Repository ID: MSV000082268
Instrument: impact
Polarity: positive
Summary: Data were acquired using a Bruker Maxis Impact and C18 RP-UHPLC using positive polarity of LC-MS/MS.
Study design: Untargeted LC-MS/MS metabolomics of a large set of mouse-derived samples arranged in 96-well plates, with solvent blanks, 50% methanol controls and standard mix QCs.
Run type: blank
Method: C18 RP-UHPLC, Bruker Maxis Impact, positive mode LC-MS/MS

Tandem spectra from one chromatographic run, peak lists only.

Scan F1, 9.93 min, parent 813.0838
{"mz_array": [117.0887,175.1309,186.1187,233.1782],
 "intensity_array": [627,1000,521,575]}

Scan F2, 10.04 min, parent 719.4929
{"mz_array": [157.1213,716.5573,717.1218,717.1695,717.4846,719.4929],
 "intensity_array": [22,29,19,18,20,1000]}

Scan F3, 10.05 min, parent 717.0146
{"mz_array": [115.0762,157.1199,215.1639,713.5486,713.9927,714.5549],
 "intensity_array": [323,1000,270,770,433,688]}

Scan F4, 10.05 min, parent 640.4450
{"mz_array": [283.2688,311.2897,640.4470],
 "intensity_array": [92,105,1000]}

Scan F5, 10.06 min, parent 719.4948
{"mz_array": [99.0818,157.1211,264.1761,371.2442,719.4926],
 "intensity_array": [13,34,7,7,1000]}

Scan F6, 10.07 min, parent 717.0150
{"mz_array": [99.0791,157.1196,177.1158,206.1414,215.1653,273.2068,353.2222,713.4946,713.5464,714.5496],
 "intensity_array": [379,1000,332,269,625,266,246,277,682,312]}

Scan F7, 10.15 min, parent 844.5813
{"mz_array": [843.5767,844.0590,844.5827,845.0812],
 "intensity_array": [57,47,892,1000]}

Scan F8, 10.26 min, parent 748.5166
{"mz_array": [157.1214,748.5123],
 "intensity_array": [52,1000]}

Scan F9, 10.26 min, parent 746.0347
{"mz_array": [157.1225,177.1180,206.1375,742.5092,743.0126],
 "intensity_array": [1000,878,595,797,683]}

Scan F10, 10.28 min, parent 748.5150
{"mz_array": [99.0813,157.1209,158.1253,177.1174,206.1405,215.1637,371.2417,748.5139],
 "intensity_array": [21,48,17,13,19,13,16,1000]}

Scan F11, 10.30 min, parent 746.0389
{"mz_array": [99.0800,157.1224,215.1627,353.2337,742.5173],
 "intensity_array": [471,1000,343,294,336]}

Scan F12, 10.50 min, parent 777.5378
{"mz_array": [157.1207,215.1682,777.5363],
 "intensity_array": [44,26,1000]}

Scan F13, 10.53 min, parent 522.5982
{"mz_array": [507.4156,522.6002],
 "intensity_array": [69,1000]}

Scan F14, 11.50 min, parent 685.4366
{"mz_array": [684.4508,685.4365],
 "intensity_array": [53,1000]}

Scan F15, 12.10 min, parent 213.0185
{"mz_array": [111.0350,129.0476,148.9756,150.9742,158.9711,162.9912,163.9949,164.9894,172.9872,174.9847],
 "intensity_array": [109,199,587,144,276,1000,102,310,578,152]}

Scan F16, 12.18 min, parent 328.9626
{"mz_array": [190.8713,207.8849,208.8818,222.8611,225.8955,226.8922,232.8567,246.8615,264.8717,282.8820],
 "intensity_array": [540,352,1000,401,334,849,458,420,445,324]}
